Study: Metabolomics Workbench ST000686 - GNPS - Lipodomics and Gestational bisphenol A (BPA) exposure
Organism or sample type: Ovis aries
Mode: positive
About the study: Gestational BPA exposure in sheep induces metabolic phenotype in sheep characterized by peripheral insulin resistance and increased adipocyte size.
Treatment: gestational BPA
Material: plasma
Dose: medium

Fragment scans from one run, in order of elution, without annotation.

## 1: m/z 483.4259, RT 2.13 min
(89.0602, 223)
(90.0630, 42)
(133.0854, 299)
(134.0891, 96)
(177.1110, 127)
(178.1147, 68)
(195.1208, 37)
(196.1259, 24)
(239.1476, 34)
(282.2835, 23)
(283.1746, 999)
(284.1779, 979)
(466.3806, 515)

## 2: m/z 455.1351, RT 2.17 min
(157.0863, 7)
(178.1290, 12)
(212.2338, 26)
(313.1689, 5)
(314.2088, 16)
(335.1956, 22)
(377.2359, 17)
(395.2437, 9)
(395.2866, 23)
(411.1754, 18)
(438.3646, 6)
(455.1346, 999)

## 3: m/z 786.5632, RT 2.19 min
(184.0717, 52)
(193.1205, 24)
(256.2980, 999)
(483.2354, 28)

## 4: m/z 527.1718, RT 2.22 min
(86.0948, 7)
(89.0611, 15)
(133.0838, 29)
(134.0873, 20)
(178.1152, 21)
(184.0717, 194)
(185.0742, 130)
(186.0777, 128)
(187.0818, 76)
(221.1375, 12)
(241.0643, 24)
(272.2120, 13)
(327.1977, 64)
(328.2030, 62)
(445.2116, 8)
(454.1219, 50)
(457.1499, 214)
(471.1099, 213)
(509.3677, 35)
(509.3995, 18)
(510.1920, 295)
(510.4029, 109)
(527.1697, 999)

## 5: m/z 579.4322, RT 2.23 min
(119.0854, 126)
(133.0639, 19)
(301.1392, 292)
(301.2097, 721)
(399.2013, 17)
(421.7502, 23)
(463.2960, 24)
(519.1305, 19)
(519.2061, 79)
(534.2855, 67)
(579.4322, 999)

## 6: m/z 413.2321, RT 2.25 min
(119.0864, 12)
(133.0647, 21)
(177.0921, 6)
(188.9826, 17)
(242.0947, 53)
(279.1204, 29)
(295.1927, 151)
(301.1096, 131)
(301.1399, 14)
(313.2054, 56)
(331.2168, 19)
(353.1528, 17)
(353.2372, 38)
(355.2184, 6)
(371.1636, 8)
(395.2845, 13)
(395.3204, 6)
(413.2317, 999)

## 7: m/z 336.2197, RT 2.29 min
(151.0957, 85)
(295.1936, 999)
(301.2876, 54)
(313.2047, 365)
(319.2719, 37)
(319.2820, 37)
(331.2159, 55)
(336.2191, 72)

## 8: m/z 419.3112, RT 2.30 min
(57.0740, 88)
(107.0837, 136)
(125.0959, 183)
(127.1458, 66)
(135.1183, 34)
(136.9702, 34)
(149.0226, 130)
(184.0681, 119)
(197.0829, 61)
(251.0462, 238)
(299.1888, 999)
(307.1012, 90)
(317.1973, 234)
(320.2990, 105)
(359.2237, 55)
(359.2424, 55)
(361.2273, 139)
(363.1665, 139)
(378.1953, 142)
(396.2098, 29)
(396.2281, 58)
(419.3138, 860)

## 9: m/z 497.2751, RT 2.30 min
(86.0945, 25)
(104.1051, 39)
(184.0727, 93)
(185.0750, 54)
(283.1779, 25)
(284.1766, 37)
(377.1964, 999)
(395.2082, 158)
(437.1257, 28)
(437.2109, 82)
(437.2523, 33)
(441.2158, 46)
(479.3317, 41)
(479.3537, 42)
(480.3930, 26)
(497.2790, 770)

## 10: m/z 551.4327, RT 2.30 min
(119.0847, 159)
(120.0886, 145)
(120.0967, 31)
(124.9991, 79)
(125.0944, 42)
(134.0692, 33)
(135.0795, 49)
(184.0724, 999)
(238.1643, 43)
(264.1293, 91)
(295.1941, 675)
(313.2032, 371)
(331.2187, 34)
(413.1770, 38)
(414.1932, 143)
(455.1279, 100)
(491.2684, 333)
(534.2839, 758)
(551.4286, 931)

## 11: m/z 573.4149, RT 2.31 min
(187.0933, 20)
(256.9739, 7)
(261.0458, 20)
(295.1913, 25)
(453.1826, 316)
(471.1900, 116)
(471.2345, 27)
(513.3464, 10)
(573.4161, 999)

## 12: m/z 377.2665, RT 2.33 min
(89.0591, 6)
(98.9749, 7)
(100.1134, 6)
(133.0858, 8)
(195.1219, 19)
(256.9634, 129)
(261.0437, 8)
(274.9734, 26)
(295.1940, 39)
(313.2024, 13)
(317.0210, 6)
(317.1807, 8)
(336.1830, 6)
(377.2647, 999)

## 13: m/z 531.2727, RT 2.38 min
(117.0698, 13)
(119.0855, 622)
(133.0644, 127)
(235.1471, 36)
(237.1627, 15)
(243.0998, 22)
(263.1258, 34)
(279.1224, 18)
(307.1182, 48)
(397.1995, 77)
(411.1809, 60)
(471.2997, 19)
(472.3066, 87)
(531.2735, 999)

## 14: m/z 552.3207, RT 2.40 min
(88.1125, 165)
(104.1062, 25)
(125.0006, 38)
(146.9804, 48)
(184.0726, 999)
(185.0758, 22)
(235.1481, 114)
(331.1445, 102)
(341.3032, 133)
(443.2486, 24)
(449.2606, 85)
(455.1324, 58)
(478.3323, 25)
(487.2794, 316)
(494.3634, 46)
(496.3365, 418)
(511.1967, 95)
(522.8016, 21)
(546.4085, 146)
(552.3245, 353)

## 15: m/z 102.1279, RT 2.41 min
(57.0767, 29)
(58.0674, 57)
(60.0471, 999)
(60.0839, 299)
(74.0991, 28)
(102.1292, 992)

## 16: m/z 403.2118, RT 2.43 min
(123.0430, 6)
(283.2609, 9)
(284.2668, 53)
(305.2513, 19)
(321.2076, 300)
(339.2185, 37)
(343.1983, 42)
(343.2195, 20)
(354.2740, 15)
(386.2850, 16)
(403.2107, 999)

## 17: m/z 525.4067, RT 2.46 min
(86.0975, 40)
(104.1079, 263)
(105.1107, 74)
(124.9998, 70)
(166.0626, 22)
(184.0731, 999)
(185.0760, 335)
(258.1099, 33)
(341.3045, 21)
(342.3087, 68)
(448.2894, 29)
(507.3628, 551)
(523.6891, 36)

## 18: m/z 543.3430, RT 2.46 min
(86.0984, 11)
(104.1076, 118)
(133.0851, 6)
(162.9463, 15)
(184.0721, 11)
(218.9771, 6)
(236.9832, 10)
(240.0972, 13)
(267.2662, 6)
(316.9490, 14)
(323.2288, 9)
(341.3029, 47)
(346.0073, 7)
(447.2141, 19)
(447.2874, 14)
(459.2165, 32)
(477.2246, 6)
(483.1917, 6)
(503.2430, 20)
(504.8025, 15)
(506.2922, 38)
(506.3589, 135)
(507.2873, 6)
(507.3618, 25)
(513.8081, 56)
(514.3071, 23)
(526.4304, 7)
(541.5933, 10)
(543.3428, 999)

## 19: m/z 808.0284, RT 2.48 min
(104.1081, 28)
(184.0728, 56)
(487.2792, 223)
(488.2868, 31)
(546.3511, 999)
(547.3546, 146)
(690.4654, 31)
(772.5376, 24)
(790.5553, 35)
(808.0300, 206)

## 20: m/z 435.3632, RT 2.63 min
(57.0726, 140)
(71.0861, 42)
(88.1137, 118)
(89.0610, 122)
(133.0850, 188)
(135.0189, 59)
(183.0374, 88)
(228.9995, 114)
(239.1467, 657)
(375.2363, 130)
(417.3334, 103)
(435.3683, 999)

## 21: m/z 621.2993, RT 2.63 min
(165.0306, 42)
(241.0588, 21)
(297.1287, 27)
(353.1866, 106)
(534.2722, 16)
(561.2126, 19)
(565.2495, 51)
(591.8203, 35)
(600.8371, 17)
(603.1044, 10)
(621.3065, 999)

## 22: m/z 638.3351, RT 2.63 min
(337.0228, 107)
(338.0265, 58)
(393.0852, 97)
(394.0887, 86)
(469.1161, 30)
(470.1201, 74)
(525.1791, 140)
(526.1824, 351)
(581.2411, 250)
(582.2438, 999)
(636.2522, 21)

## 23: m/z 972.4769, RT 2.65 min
(581.2402, 122)
(637.3029, 999)
(638.3068, 245)
(654.3293, 224)
(655.3334, 41)
(972.4765, 122)

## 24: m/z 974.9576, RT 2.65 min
(581.2402, 146)
(582.2396, 21)
(637.3027, 999)
(638.3044, 202)
(654.3279, 149)
(655.3342, 30)
(659.2842, 708)
(660.2858, 123)
(966.4394, 21)
(966.9467, 25)
(974.9544, 619)

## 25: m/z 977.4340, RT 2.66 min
(659.2855, 999)
(659.7855, 34)
(660.2889, 185)
(977.4344, 708)

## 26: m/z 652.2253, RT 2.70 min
(184.0729, 134)
(185.0787, 33)
(525.1813, 25)
(579.2307, 73)
(592.4645, 54)
(635.2885, 999)
(637.3082, 42)
(644.3146, 53)

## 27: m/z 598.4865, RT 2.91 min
(59.0628, 65)
(60.0643, 9)
(71.0851, 6)
(89.0610, 23)
(133.0623, 7)
(133.0853, 62)
(159.0792, 15)
(177.1103, 30)
(221.1372, 12)
(255.2682, 5)
(299.2936, 21)
(327.2026, 10)
(343.3172, 15)
(371.2265, 34)
(404.2118, 6)
(455.1340, 24)
(456.1359, 29)
(464.1435, 6)
(485.3602, 6)
(493.3995, 5)
(537.2625, 10)
(538.2862, 38)
(538.3778, 12)
(539.2491, 28)
(539.3040, 20)
(539.3195, 7)
(556.2402, 6)
(563.4597, 6)
(579.6107, 6)
(581.2451, 6)
(581.4601, 212)
(598.4865, 999)

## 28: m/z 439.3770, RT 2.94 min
(59.0620, 29)
(83.0847, 68)
(88.1119, 35)
(123.1126, 42)
(214.9570, 220)
(233.0378, 114)
(239.1469, 377)
(240.1548, 349)
(327.0811, 998)
(343.3337, 208)
(376.3204, 291)
(379.1267, 73)
(379.2091, 73)
(383.1458, 440)
(407.3181, 227)
(407.3480, 530)
(421.2960, 231)
(421.3495, 308)
(422.3554, 154)
(439.3786, 999)

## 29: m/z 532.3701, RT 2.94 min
(104.1056, 31)
(115.0534, 21)
(117.0699, 21)
(119.0853, 999)
(120.0880, 383)
(133.0641, 168)
(134.0669, 80)
(235.1438, 30)
(236.1505, 34)
(237.1615, 25)
(238.1653, 27)
(263.1275, 46)
(264.1316, 23)
(278.1094, 22)
(307.1176, 47)
(308.1180, 53)
(397.1996, 41)
(398.2016, 132)
(411.1790, 43)
(412.1804, 87)
(473.2577, 25)
(473.2998, 340)
(532.3712, 652)

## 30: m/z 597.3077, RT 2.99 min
(59.0620, 100)
(269.1373, 6)
(355.0609, 5)
(403.2089, 17)
(439.1971, 8)
(455.1318, 242)
(463.1318, 14)
(473.1536, 17)
(537.1702, 13)
(537.2014, 6)
(537.2792, 79)
(553.9214, 6)
(597.3066, 999)

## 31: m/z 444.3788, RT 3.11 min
(59.0621, 42)
(309.2102, 21)
(310.2128, 39)
(311.2920, 34)
(323.2247, 354)
(324.2287, 999)
(341.2352, 122)
(342.2385, 312)
(360.2507, 36)
(372.2572, 24)
(383.2438, 30)
(384.2486, 131)
(384.2849, 61)
(402.2636, 40)
(426.2999, 50)

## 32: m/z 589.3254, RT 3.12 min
(59.0623, 342)
(309.2010, 266)
(335.2196, 7)
(337.2329, 18)
(426.3241, 8)
(426.3445, 8)
(529.1700, 26)
(529.2171, 9)
(529.2398, 44)
(529.3129, 13)
(554.3755, 18)
(571.3627, 14)
(571.3746, 23)
(589.3232, 999)

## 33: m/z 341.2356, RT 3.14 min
(57.0737, 34)
(59.0667, 34)
(67.0570, 31)
(85.0723, 47)
(111.1170, 27)
(123.1164, 28)
(152.0609, 132)
(165.0692, 53)
(165.1608, 25)
(166.0716, 33)
(209.0742, 55)
(211.1732, 28)
(228.0944, 29)
(229.0402, 29)
(247.0413, 40)
(253.1814, 41)
(265.0599, 21)
(281.2455, 47)
(296.2942, 82)
(299.2594, 44)
(301.1439, 83)
(309.2730, 34)
(309.2848, 28)
(323.2227, 999)
(323.2894, 34)
(341.2361, 408)

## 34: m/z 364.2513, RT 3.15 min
(149.0210, 25)
(254.2533, 27)
(255.2597, 56)
(323.2249, 999)
(324.2208, 20)
(327.2892, 45)
(329.2945, 370)
(341.2373, 362)
(346.3187, 31)
(347.3049, 214)
(359.2457, 56)
(364.2496, 51)

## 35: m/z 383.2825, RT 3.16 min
(323.2251, 999)
(341.2351, 349)
(359.2479, 26)

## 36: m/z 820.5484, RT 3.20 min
(184.0710, 177)
(637.4374, 9)
(637.5006, 10)
(712.4515, 12)
(761.4855, 12)
(802.5336, 373)
(820.5438, 999)

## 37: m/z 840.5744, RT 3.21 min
(184.0715, 343)
(657.4978, 19)
(714.4673, 29)
(780.4875, 17)
(804.5482, 816)
(822.5585, 824)
(840.5698, 999)

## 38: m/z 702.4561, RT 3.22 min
(184.0724, 180)
(329.2381, 6)
(330.2410, 16)
(383.2159, 13)
(518.3829, 9)
(519.3707, 9)
(643.3786, 58)
(661.2898, 68)
(667.5477, 13)
(685.5568, 5)
(702.4653, 999)

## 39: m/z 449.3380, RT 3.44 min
(59.0619, 999)
(184.0728, 118)
(367.2816, 87)
(389.2465, 89)
(417.3493, 92)
(431.1934, 47)
(431.3839, 141)

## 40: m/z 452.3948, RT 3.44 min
(88.0780, 47)
(89.0609, 81)
(89.0652, 18)
(133.0854, 289)
(239.1493, 688)
(435.3628, 364)
(435.3859, 104)
(452.3910, 999)
